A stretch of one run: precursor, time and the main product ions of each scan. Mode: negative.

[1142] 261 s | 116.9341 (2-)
**major, >15%** 99.9258

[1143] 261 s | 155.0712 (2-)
**major, >15%** 111.0815, 129.0919, 155.0714
**minor, <15%** 50.2035, 51.3990, 53.9953, 61.2646, 61.7687, 61.8195, 64.3021, 65.0226, 69.8010, 70.2250, 70.8834, 82.3405, 85.9674, 95.0501, 98.0009, 98.4463, 100.4261, 113.0609, 126.3162

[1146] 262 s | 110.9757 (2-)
**major, >15%** 110.9757
**minor, <15%** 79.9570, 80.9649, 95.9522

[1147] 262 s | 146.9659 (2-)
**major, >15%** 61.9878

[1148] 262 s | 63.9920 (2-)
**major, >15%** 63.9921

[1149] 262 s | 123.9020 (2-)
**major, >15%** 123.9021
**minor, <15%** 123.9345

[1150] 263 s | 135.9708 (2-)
**major, >15%** 135.9710
**minor, <15%** 52.5211, 54.5394, 55.7177, 57.2556, 67.9165, 80.9648, 84.2677, 91.8766, 93.7521, 96.1717, 97.8353, 102.8649, 105.9605, 109.9421, 110.0066

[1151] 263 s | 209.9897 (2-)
**major, >15%** 80.9649, 133.9917, 209.9901
**minor, <15%** 128.0176, 150.9209

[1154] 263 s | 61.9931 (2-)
**major, >15%** 61.9878

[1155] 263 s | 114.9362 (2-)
**major, >15%** 114.9362
**minor, <15%** 71.0134, 97.9313, 104.0489

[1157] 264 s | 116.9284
**major, >15%** 116.9285
**minor, <15%** 99.9257

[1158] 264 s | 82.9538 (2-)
**major, >15%** 82.9539
**minor, <15%** 66.9587

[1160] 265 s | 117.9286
**major, >15%** 117.9287
**minor, <15%** 100.9258

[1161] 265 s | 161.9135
**major, >15%** 115.9207, 161.9137
**minor, <15%** 61.9878

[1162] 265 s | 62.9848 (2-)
**major, >15%** 62.9849, 62.9920

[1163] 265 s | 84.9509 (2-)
**major, >15%** 84.9509
**minor, <15%** 68.9558

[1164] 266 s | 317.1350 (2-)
**major, >15%** 61.9878
**minor, <15%** 146.9660

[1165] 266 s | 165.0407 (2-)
**major, >15%** 92.0266, 93.0344, 136.0166, 137.0244, 149.0095

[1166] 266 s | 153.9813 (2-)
**major, >15%** 80.9649, 153.9816
**minor, <15%** 79.9570

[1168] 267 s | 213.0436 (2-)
**major, >15%** 96.9600, 150.9211, 213.0438
**minor, <15%** 61.9877, 114.9361, 120.9229, 181.0176

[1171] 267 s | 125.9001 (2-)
**major, >15%** 125.8998, 125.9289

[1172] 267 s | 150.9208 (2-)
**major, >15%** 61.9878, 120.9230, 150.9211
**minor, <15%** 104.9281

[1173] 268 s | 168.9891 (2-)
**major, >15%** 168.9894
**minor, <15%** 54.0620, 61.5709, 69.1993, 71.8662, 75.0395, 82.5639, 91.5147, 94.5939, 96.9599, 100.4112, 103.4376, 105.4149, 107.3406, 111.5108, 125.0973

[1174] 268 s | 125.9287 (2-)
**major, >15%** 125.9288
**minor, <15%** 115.2610

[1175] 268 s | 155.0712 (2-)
**major, >15%** 95.0501, 113.0608, 137.0609, 155.0715
**minor, <15%** 53.4897, 55.4052, 57.9750, 59.1803, 71.1434, 80.9648, 90.5076, 94.1295, 96.9600, 101.0354, 104.2205, 109.0536, 111.0452, 115.7964, 127.0765, 143.3157, 157.2721, 167.4141

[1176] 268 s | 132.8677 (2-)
**major, >15%** 132.8679
**minor, <15%** 50.8429, 51.9882, 53.6198, 54.5348, 56.4011, 60.1314, 60.7088, 61.1395, 65.8360, 69.0013, 72.6811, 75.8449, 79.3166, 82.2842, 82.8132, 101.0263, 109.5839

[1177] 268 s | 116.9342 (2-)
**major, >15%** 99.9258

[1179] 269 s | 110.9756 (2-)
**major, >15%** 110.9757
**minor, <15%** 79.9570, 80.9648, 95.9522

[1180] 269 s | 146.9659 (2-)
**major, >15%** 61.9878

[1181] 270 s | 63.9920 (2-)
**major, >15%** 63.9921

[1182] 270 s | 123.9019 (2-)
**major, >15%** 123.9020
**minor, <15%** 123.9343, 124.0074

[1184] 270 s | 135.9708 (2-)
**major, >15%** 135.9710
**minor, <15%** 50.7034, 56.0280, 56.5521, 56.9148, 61.4465, 61.5461, 62.5019, 64.6915, 67.4509, 67.5536, 68.7641, 77.1295, 80.9650, 92.0130, 92.0266, 105.9605, 109.5099, 109.9420, 120.7940, 125.8985, 126.3629

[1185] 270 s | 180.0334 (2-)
**major, >15%** 79.9570, 116.0717, 180.0336

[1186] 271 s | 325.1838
**major, >15%** 325.1844
**minor, <15%** 62.9028, 65.9367, 79.0287, 89.0083, 110.8991, 114.9591, 179.8569, 183.0123, 215.8614, 230.9612, 241.7694

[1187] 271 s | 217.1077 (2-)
**major, >15%** 131.0349, 137.0244, 217.1081
**minor, <15%** 87.0449, 116.9346, 159.0666

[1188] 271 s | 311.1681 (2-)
**major, >15%** 311.1687
**minor, <15%** 59.9189, 63.9513, 69.4910, 70.6050, 75.1973, 80.9569, 82.0031, 83.3085, 100.0805, 121.4096, 123.9024, 141.8558, 164.9656, 168.0009, 168.9375, 172.0207, 183.0125, 262.5948, 263.1096, 263.8602

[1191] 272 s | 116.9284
**major, >15%** 116.9285
**minor, <15%** 99.9257

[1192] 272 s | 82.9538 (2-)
**major, >15%** 82.9538
**minor, <15%** 66.9587

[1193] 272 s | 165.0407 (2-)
**major, >15%** 92.0266, 93.0344, 136.0165, 137.0244, 149.0095

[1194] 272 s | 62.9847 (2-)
**major, >15%** 62.9849, 62.9920

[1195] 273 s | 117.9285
**major, >15%** 117.9287
**minor, <15%** 100.9259

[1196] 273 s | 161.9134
**major, >15%** 115.9207, 161.9136
**minor, <15%** 61.9878

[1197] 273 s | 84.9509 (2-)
**major, >15%** 84.9509
**minor, <15%** 68.9558

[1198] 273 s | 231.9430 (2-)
**major, >15%** 61.9878, 146.9660

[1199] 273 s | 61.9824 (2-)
**major, >15%** 61.9878

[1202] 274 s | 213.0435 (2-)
**major, >15%** 96.9600, 150.9210, 213.0438
**minor, <15%** 61.9878, 114.9362, 120.9230

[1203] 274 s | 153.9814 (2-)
**major, >15%** 80.9649, 153.9816
**minor, <15%** 79.9571

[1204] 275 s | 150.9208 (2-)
**major, >15%** 61.9878, 120.9230, 136.0164, 150.9210
**minor, <15%** 104.9280

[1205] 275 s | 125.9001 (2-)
**major, >15%** 125.8998
**minor, <15%** 64.5979, 65.2552, 80.4715, 94.4836, 108.2509, 117.5556, 118.0832, 120.1694

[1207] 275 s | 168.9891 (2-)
**major, >15%** 168.9893
**minor, <15%** 50.3552, 50.6381, 51.8014, 52.1302, 52.7840, 53.6434, 61.1198, 64.8535, 69.1391, 75.6354, 85.2261, 90.4816, 96.9603, 114.2870, 118.7695, 133.3371, 134.4900, 140.0379, 155.3456, 160.0669

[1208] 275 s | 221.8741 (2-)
**major, >15%** 61.9878, 159.8868
**minor, <15%** 123.9021

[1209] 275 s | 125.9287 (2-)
**major, >15%** 125.9289
**minor, <15%** 78.2047, 132.8880, 137.9936

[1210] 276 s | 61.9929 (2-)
**major, >15%** 61.9878

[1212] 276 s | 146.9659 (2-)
**major, >15%** 61.9878

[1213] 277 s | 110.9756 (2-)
**major, >15%** 110.9757
**minor, <15%** 79.9570, 80.9649, 95.9521

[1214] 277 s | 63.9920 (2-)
**major, >15%** 63.9921

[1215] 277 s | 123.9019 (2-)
**major, >15%** 123.9020
**minor, <15%** 123.9343

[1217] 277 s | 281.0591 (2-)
**major, >15%** 79.9569, 96.9600, 281.0591
**minor, <15%** 53.8027, 87.2430, 100.5583, 105.3051, 112.6866, 122.9526, 126.1109, 140.2002, 149.7222, 154.9353, 164.6817, 177.2735, 190.9394, 208.4836, 218.1432, 237.1336, 241.0809, 431.2530, 482.1602

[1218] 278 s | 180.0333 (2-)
**major, >15%** 79.9570, 116.0716, 180.0336
**minor, <15%** 61.9879, 79.3849, 80.9649, 118.5762, 118.7353, 123.3357, 140.7282, 154.9598, 155.3524, 171.0944, 187.4224

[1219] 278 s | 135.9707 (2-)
**major, >15%** 135.9709
**minor, <15%** 50.6794, 50.9462, 51.1637, 53.5566, 53.8893, 66.7886, 69.9726, 71.5575, 72.2815, 74.5994, 75.4519, 80.9648, 82.9061, 94.5454, 96.4906, 97.7138, 105.9604, 108.3328, 109.9420, 111.7091

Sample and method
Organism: Mus musculus
Mass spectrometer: Thermo Exactive Plus Orbitrap
Method: HILIC, negative mode
Time: 9 h
Treatment: cystine starvation plus LPS
Genotype: wild type
Material: bone marrow-derived macrophages
Run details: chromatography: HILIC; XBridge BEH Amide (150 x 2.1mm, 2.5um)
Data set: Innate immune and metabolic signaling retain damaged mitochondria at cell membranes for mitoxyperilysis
